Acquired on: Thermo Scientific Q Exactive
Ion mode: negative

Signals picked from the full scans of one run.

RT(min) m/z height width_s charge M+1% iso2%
1.93 333.192 1.3e5 2 - - -
1.93 137.072 1.3e5 2 - - -
1.93 172.040 1.3e5 3 - - -
1.93 341.137 1.2e5 3 - - -
1.93 227.165 1.2e5 4 - - -
1.93 229.108 1.2e5 2 - - -
1.93 381.192 1.2e5 2 - - -
1.93 199.134 1.1e5 3 - - -
1.93 351.166 1.1e5 2 - - -
1.93 257.140 1.1e5 3 - - -
1.93 201.113 1.0e5 3 - - -
1.93 301.166 1.0e5 2 - - -
1.93 391.198 1.0e5 3 - - -
1.93 192.049 1.0e5 2 - - -
1.93 355.153 9.7e4 2 - - -
1.93 271.119 9.7e4 2 - - -
1.93 347.171 9.3e4 2 - - -
1.93 375.203 9.3e4 4 - - -
1.93 287.150 9.0e4 2 - - -
1.93 389.218 8.9e4 2 - - -
1.93 159.103 8.7e4 3 - - -
1.93 275.114 8.6e4 2 - - -
1.93 133.992 8.6e4 3 - - -
1.93 147.066 8.5e4 3 - - -
1.93 187.134 8.3e4 2 - - -
1.93 345.192 8.1e4 2 - - -
1.93 239.129 8.0e4 4 - - -
1.93 373.187 8.0e4 2 - - -
1.93 393.097 8.0e4 2 - - -
1.93 164.035 7.8e4 4 - - -
1.93 188.035 7.8e4 3 - - -
1.93 227.129 7.7e4 4 - - -
1.93 126.936 7.5e4 3 - - -
1.93 177.092 7.2e4 12 - - -
1.93 405.213 7.1e4 3 - - -
1.93 257.103 6.8e4 2 - - -
1.93 289.129 6.7e4 3 - - -
1.93 217.108 6.5e4 5 - - -
1.93 185.155 6.5e4 16 - - -
1.93 180.031 6.4e4 2 - - -
1.93 231.087 6.3e4 4 - - -
1.93 363.203 6.3e4 4 - - -
1.93 357.192 6.1e4 2 - - -
1.93 361.187 6.1e4 4 - - -
1.93 345.156 6.0e4 2 - - -
1.93 303.145 6.0e4 5 - - -
1.93 275.150 5.9e4 3 - - -
1.93 196.011 5.8e4 7 - - -
1.93 171.831 5.4e4 15 - - -
1.93 419.229 5.0e4 2 - - -
1.93 191.020 4.8e4 4 - - -
1.93 165.056 4.7e4 5 - - -
1.93 153.092 4.0e4 5 - - -
1.93 225.113 4.0e4 3 - - -
1.93 79.957 3.6e4 4 - - -
1.94 602.346 3.5e5 2 1 31 -
1.94 319.176 3.3e5 3 - - -
1.94 558.333 3.3e5 3 1 25 27
1.94 347.153 2.9e5 2 - - -
1.94 816.531 2.9e5 4 1 45 24
1.94 215.092 2.9e5 3 - - -
1.94 339.145 2.7e5 2 - - -
1.94 578.302 2.7e5 2 1 23 24
1.94 187.098 2.3e5 4 - - -
1.94 480.309 2.3e5 3 1 21 -
1.94 816.575 2.2e5 4 1 48 -
1.94 98.967 2.2e5 17 - - -
1.94 885.548 2.1e5 3 1 47 -
1.94 599.320 2.1e5 2 1 28 -
1.94 578.346 2.0e5 2 1 28 -
1.94 554.302 1.6e5 3 - - -
1.94 792.531 1.4e5 4 1 40 -
1.94 333.092 1.4e5 2 - - -
1.94 452.278 1.1e5 3 - - -
1.94 619.289 1.1e5 3 - - -
1.94 810.528 1.1e5 4 1 53 -
1.94 335.171 1.1e5 4 - - -
1.94 277.129 1.0e5 5 - - -
1.94 595.288 9.6e4 2 - - -
1.94 512.268 9.3e4 2 - - -
1.94 864.575 8.9e4 4 1 48 -
1.94 307.140 8.6e4 2 - - -
1.94 365.182 8.5e4 2 - - -
1.94 187.061 8.3e4 5 - - -
1.94 410.201 8.1e4 2 - - -
1.94 844.562 7.4e4 5 - - -
1.94 580.362 7.0e4 3 - - -
1.94 866.590 6.9e4 5 1 54 -
1.94 500.278 6.8e4 3 - - -
1.94 165.019 5.6e4 4 - - -
1.94 349.187 5.1e4 4 - - -
1.94 197.082 5.1e4 5 - - -
1.94 738.508 4.7e4 4 - - -
1.94 193.108 3.5e4 8 - - -
1.94 766.539 3.5e4 5 - - -
1.95 305.161 2.3e5 5 - - -
1.95 124.991 2.1e5 8 - - -
1.95 132.900 1.6e5 13 - - -
1.95 868.606 1.4e5 5 1 47 -
1.95 152.002 5.3e4 11 - - -
1.95 167.035 4.9e4 9 - - -
1.97 140.963 1.4e5 5 - - -
1.97 164.838 1.3e5 19 - - -
1.97 138.860 3.8e4 19 - - -
1.97 130.060 3.1e4 25 - - -
1.98 166.835 1.7e5 17 - - -
1.98 192.067 1.6e5 10 - - -
1.98 178.859 4.4e4 15 - - -
2.00 141.070 1.5e5 3 - - -
2.00 155.866 1.0e5 20 - - -
2.00 177.860 4.1e4 17 - - -
2.00 136.893 4.0e4 19 - - -
2.00 78.959 3.1e4 26 - - -
2.00 182.861 3.0e4 14 - - -
2.01 125.899 1.5e5 19 - - -
2.01 254.938 8.6e4 26 - - -
2.01 119.017 8.0e4 24 - - -
2.01 194.906 4.7e4 17 - - -
2.01 174.861 4.1e4 14 - - -
2.01 234.931 4.0e4 38 - - -
2.01 276.978 3.7e4 14 - - -
2.02 153.869 1.7e5 21 - - -
2.02 140.964 1.4e5 7 - - -
2.02 180.859 6.1e4 17 - - -
2.02 105.960 3.1e4 15 - - -
2.02 131.014 2.9e4 14 - - -
2.03 201.025 3.1e5 25 1 8 -
2.03 141.071 1.4e5 4 - - -
2.03 168.832 6.0e4 14 - - -
2.03 202.026 4.4e4 18 - - -
2.03 132.946 4.2e4 26 - - -
2.03 196.811 3.1e4 17 - - -
2.03 268.801 3.1e4 9 - - -
2.04 234.976 5.7e4 15 - - -
2.04 152.884 5.3e4 16 - - -
2.04 161.842 3.6e4 18 - - -
2.04 120.987 3.3e4 15 - - -
2.05 99.009 7.5e4 2 - - -
2.05 227.023 3.6e4 12 - - -
2.05 156.866 3.5e4 21 - - -
2.06 141.070 1.5e5 4 - - -
2.06 127.897 8.5e4 20 - - -
2.06 223.020 6.8e4 12 - - -
2.06 150.887 6.5e4 12 - - -
2.06 267.054 5.1e4 9 - - -
2.06 165.041 5.0e4 13 - - -
2.06 200.951 3.9e4 38 - - -
2.06 121.944 3.0e4 17 - - -
2.07 125.900 2.1e5 22 - - -
2.07 209.949 9.0e4 7 - - -
2.07 218.006 4.2e4 21 - - -
2.08 184.927 1.5e5 8 1 12 14
2.08 146.966 3.7e4 11 - - -
2.09 132.886 7.6e4 37 - - -
2.09 291.145 5.9e4 16 - - -
2.10 128.892 2.1e5 38 - - -
2.10 199.954 6.3e4 39 - - -
2.10 203.023 5.0e4 21 - - -
2.10 183.931 4.8e4 9 - - -
2.10 253.942 3.4e4 15 - - -
2.11 71.013 1.3e5 21 - - -
2.11 90.019 5.9e4 20 - - -
2.11 190.037 3.6e4 8 - - -
2.11 238.913 3.0e4 16 - - -
2.12 173.968 1.3e5 21 - - -
2.13 259.816 3.9e4 20 - - -
2.14 178.051 1.9e5 12 1 10 -
2.14 200.960 6.9e4 21 - - -
2.15 199.964 3.4e4 21 - - -
2.15 464.301 3.0e4 8 - - -
2.17 172.098 6.6e4 21 - - -
2.18 164.984 1.0e5 36 - - -
2.18 208.934 4.4e4 40 - - -
2.20 189.040 4.5e4 4 - - -
2.21 140.964 8.1e4 7 - - -
2.26 147.066 4.9e4 21 - - -
2.28 170.911 3.8e4 38 - - -
2.30 146.028 5.0e4 16 - - -
2.32 166.018 9.3e4 25 - - -
2.32 152.937 3.4e4 36 - - -
2.33 148.864 3.3e4 38 - - -
2.35 278.938 6.0e4 38 - - -
2.37 144.870 1.1e5 39 - - -
2.39 110.899 5.3e4 34 - - -
2.41 366.250 3.0e4 20 - - -
2.42 200.931 5.2e4 17 - - -
2.42 302.928 4.3e4 24 - - -
2.42 208.061 3.7e4 22 - - -
2.43 250.976 5.6e4 11 - - -
2.43 102.020 5.2e4 10 - - -
2.43 241.965 4.6e4 26 - - -
2.43 258.975 3.1e4 17 - - -
2.44 118.001 5.7e4 15 - - -
2.44 182.002 5.2e4 15 - - -
2.44 224.007 5.1e4 15 - - -
2.44 110.917 2.9e4 10 - - -
2.45 106.923 8.6e4 11 - - -
2.45 108.920 8.3e4 11 - - -
2.45 355.984 6.2e4 10 - - -
2.45 286.968 4.7e4 29 - - -
